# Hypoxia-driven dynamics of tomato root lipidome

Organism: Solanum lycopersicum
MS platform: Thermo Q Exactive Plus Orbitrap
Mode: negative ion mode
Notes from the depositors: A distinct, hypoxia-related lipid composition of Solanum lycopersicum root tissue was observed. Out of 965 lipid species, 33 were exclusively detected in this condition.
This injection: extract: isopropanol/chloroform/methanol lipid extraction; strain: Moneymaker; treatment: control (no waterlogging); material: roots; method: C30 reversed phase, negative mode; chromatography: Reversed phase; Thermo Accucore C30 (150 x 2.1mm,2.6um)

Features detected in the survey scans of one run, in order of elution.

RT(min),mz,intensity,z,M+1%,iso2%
26.91,112.9803,2.0e5,-,-,-
26.91,653.5451,1.5e5,-,-,-
26.91,127.0388,1.2e5,-,-,-
26.94,188.8870,7.3e5,-,-,-
26.94,162.8925,6.9e5,-,-,-
26.94,196.8783,6.7e5,-,-,-
26.94,184.8890,6.7e5,-,-,-
26.94,160.8917,4.9e5,-,-,-
26.94,156.8938,4.8e5,-,-,-
26.94,194.8776,4.7e5,-,-,-
26.94,189.8883,4.3e5,-,-,-
26.94,190.8797,4.0e5,1,20,-
26.94,164.8882,3.2e5,-,-,-
26.94,299.9192,2.1e5,-,-,-
26.94,162.8875,2.0e5,-,-,-
26.94,161.8886,1.9e5,-,-,-
26.94,150.8885,1.6e5,-,-,-
26.94,313.0786,1.4e5,-,-,-
26.94,194.8825,1.2e5,-,-,-
26.94,163.8890,1.1e5,-,-,-
26.94,161.8847,9.5e4,-,-,-
26.94,160.8878,9.2e4,-,-,-
26.96,313.2387,2.1e5,-,-,-
27.02,146.9225,2.0e5,-,-,-
27.02,183.8971,1.1e5,-,-,-
27.04,163.8393,3.6e5,-,-,-
27.04,264.9346,1.9e5,-,-,-
27.04,190.8587,1.4e5,-,-,-
27.07,165.8364,3.8e5,-,-,-
27.07,167.8333,1.3e5,-,-,-
27.10,239.0595,3.8e5,-,-,-
27.10,165.0399,2.5e5,-,-,-
27.10,313.0787,2.4e5,-,-,-
27.10,223.0280,1.2e5,-,-,-
27.21,158.9771,1.1e5,-,-,-
27.23,929.7456,4.3e5,1,58,-
27.23,112.9977,1.0e5,-,-,-
27.26,239.0596,2.5e5,-,-,-
27.26,112.9801,1.9e5,-,-,-
27.26,112.9461,1.3e5,-,-,-
27.29,174.8281,1.4e5,-,-,-
27.31,116.9195,6.0e5,-,-,-
27.31,583.1366,9.5e4,1,33,-
27.34,157.8999,1.7e5,-,-,-
27.37,929.7457,5.2e5,1,60,21
27.40,116.9195,5.5e5,-,-,-
27.53,239.0596,4.0e5,-,-,-
27.53,313.0788,2.9e5,-,-,-
27.53,165.0400,1.8e5,-,-,-
27.72,384.9354,1.7e5,-,-,-
27.77,243.8535,1.9e5,-,-,-
27.77,211.8458,1.3e5,-,-,-
27.83,248.8494,2.7e5,-,-,-
27.83,246.8524,2.2e5,-,-,-
27.83,112.9976,8.3e4,-,-,-
27.88,957.7768,8.3e5,1,76,21
27.91,241.8564,2.5e5,-,-,-
27.91,250.8471,1.6e5,-,-,-
27.94,146.9224,1.5e5,-,-,-
27.94,112.9976,8.3e4,-,-,-
27.96,970.7801,7.2e5,1,33,-
27.96,113.0231,2.6e5,-,-,-
28.02,116.9195,6.2e5,-,-,-
28.02,117.9350,5.8e5,-,-,-
28.02,923.7925,5.8e5,-,-,-
28.02,117.9273,5.1e5,-,-,-
28.02,239.0595,5.0e5,-,-,-
28.02,313.0787,3.3e5,-,-,-
28.02,165.0400,2.7e5,-,-,-
28.02,223.0280,1.8e5,-,-,-
28.02,160.8877,1.1e5,-,-,-
28.04,112.9457,1.7e5,-,-,-
28.04,320.0600,1.7e5,-,-,-
28.04,112.9975,8.3e4,-,-,-
28.07,112.9806,1.9e5,-,-,-
28.13,983.7924,3.6e5,1,72,-
28.18,112.9977,8.4e4,-,-,-
28.21,319.8729,1.9e5,-,-,-
28.26,294.9504,2.7e5,1,14,-
28.31,112.9976,8.6e4,-,-,-
28.34,997.8082,2.8e5,1,69,-
28.37,112.9809,1.9e5,-,-,-
28.42,985.8074,2.2e5,-,-,-
28.42,146.9222,1.0e5,-,-,-
28.45,112.9804,2.0e5,-,-,-
28.45,223.0280,1.7e5,-,-,-
28.45,293.0493,1.5e5,-,-,-
28.48,951.8236,7.0e5,1,63,22
28.48,193.8787,4.1e5,-,-,-
28.48,239.0595,3.9e5,-,-,-
28.48,198.8803,2.7e5,-,-,-
28.48,192.8779,2.6e5,-,-,-
28.48,313.0787,2.6e5,-,-,-
28.48,195.8789,2.4e5,-,-,-
28.48,165.0399,2.3e5,-,-,-
28.48,158.8894,1.5e5,-,-,-
28.48,314.0973,1.4e5,-,-,-
28.48,166.8902,1.0e5,-,-,-
28.48,160.8879,9.5e4,-,-,-
28.50,248.9710,1.2e5,-,-,-
28.53,286.0270,1.3e5,-,-,-
28.56,280.8984,5.0e5,-,-,-
28.56,249.0879,8.8e4,-,-,-
28.58,552.2023,4.2e5,-,-,-
28.64,129.9745,1.3e5,-,-,-
28.67,965.8390,1.4e5,1,65,-
28.69,553.2051,8.3e4,-,-,-
28.80,146.9224,8.9e4,-,-,-
28.85,170.8324,7.9e5,1,5,49
28.85,112.9803,1.9e5,-,-,-
28.85,239.0596,1.9e5,-,-,-
28.85,174.8281,1.4e5,-,-,-
28.85,313.0787,1.3e5,-,-,-
28.88,195.0244,7.8e5,-,-,-
28.88,979.8548,5.3e5,1,69,-
28.88,168.8353,5.0e5,-,-,-
28.88,112.9448,1.7e5,-,-,-
28.88,165.0400,8.2e4,-,-,-
28.91,407.1689,1.4e5,-,-,-
28.91,234.9236,1.1e5,-,-,-
28.91,248.9495,8.7e4,-,-,-
28.91,103.9751,8.3e4,-,-,-
28.96,113.0230,2.4e5,-,-,-
29.02,309.2074,1.1e5,-,-,-
29.04,132.9222,8.8e5,-,-,-
29.10,112.9977,8.6e4,-,-,-
29.18,144.0267,2.4e5,-,-,-
29.18,500.2016,9.0e4,-,-,-
29.21,255.8762,1.0e5,-,-,-
29.26,288.8650,4.7e5,-,-,-
29.26,286.8654,2.6e5,-,-,-
29.31,138.0185,4.1e5,-,-,-
29.34,112.9805,1.7e5,-,-,-
29.37,100.9322,5.4e5,-,-,-
29.40,284.8671,4.3e5,-,-,-
29.42,290.8658,6.8e5,-,-,-
29.42,287.8662,4.6e5,-,-,-
29.42,258.8757,1.5e5,-,-,-
29.45,112.9451,1.4e5,-,-,-
29.50,119.9457,8.6e4,-,-,-
29.53,211.8502,4.9e5,-,-,-
29.56,212.8454,1.9e5,-,-,-
29.58,257.8190,2.3e5,-,-,-
29.61,214.8460,4.8e5,-,-,-
29.61,174.8601,3.4e5,-,-,-
29.61,213.8466,2.3e5,-,-,-
29.61,255.8222,2.0e5,-,-,-
29.64,179.8594,1.9e5,-,-,-
29.67,289.8664,2.9e5,-,-,-
29.72,182.8608,2.1e5,-,-,-
29.72,211.8457,1.7e5,-,-,-
29.72,256.8750,1.1e5,-,-,-
29.77,112.9977,8.5e4,-,-,-
29.88,179.8561,1.0e5,-,-,-
29.91,208.8482,8.3e5,-,-,-
29.91,177.8592,3.6e5,-,-,-
29.91,216.8481,2.2e5,-,-,-
29.91,146.9648,2.1e5,-,-,-
29.91,182.8558,1.6e5,-,-,-
29.94,214.8510,6.3e5,-,-,-
29.94,178.8582,3.4e5,-,-,-
29.96,180.8587,4.9e5,-,-,-
29.96,176.8582,2.3e5,-,-,-
29.96,212.8454,1.8e5,-,-,-
29.96,112.9803,1.5e5,-,-,-
29.96,247.1187,8.2e4,-,-,-
30.12,112.9460,1.3e5,-,-,-
30.21,180.8550,1.1e5,-,-,-
30.29,132.9222,5.3e5,-,-,-
30.31,361.1870,1.1e5,-,-,-
30.45,200.8048,8.5e4,-,-,-
30.48,201.8015,5.5e5,-,-,-
30.48,162.8381,1.9e5,-,-,-
30.50,193.8149,2.9e5,-,-,-
30.58,196.8107,1.1e5,-,-,-
30.61,112.9448,1.4e5,-,-,-
30.64,264.9345,5.1e5,-,-,-
30.64,183.8338,3.5e5,-,-,-
30.64,232.9864,3.3e5,-,-,-
30.64,170.9433,3.3e5,-,-,-
30.64,127.0364,1.3e5,-,-,-
30.64,259.8156,1.2e5,-,-,-
30.64,172.9404,1.0e5,-,-,-
30.64,177.8443,8.5e4,-,-,-
30.64,293.0494,8.1e4,-,-,-
30.66,248.9737,1.0e5,-,-,-
30.75,160.8409,2.0e5,-,-,-
30.77,112.9976,8.3e4,-,-,-
30.80,271.2281,2.1e5,-,-,-
30.83,222.8108,8.9e4,-,-,-
30.85,201.0762,1.1e5,-,-,-
30.91,112.9453,1.5e5,-,-,-
30.91,248.9467,1.1e5,-,-,-
30.99,198.8078,1.3e5,-,-,-
31.02,299.9192,3.7e5,-,-,-
31.02,292.8679,3.0e5,-,-,-
31.02,220.8138,2.4e5,-,-,-
31.02,257.8567,1.2e5,-,-,-
31.02,259.8538,8.6e4,-,-,-
31.02,112.9977,8.4e4,-,-,-
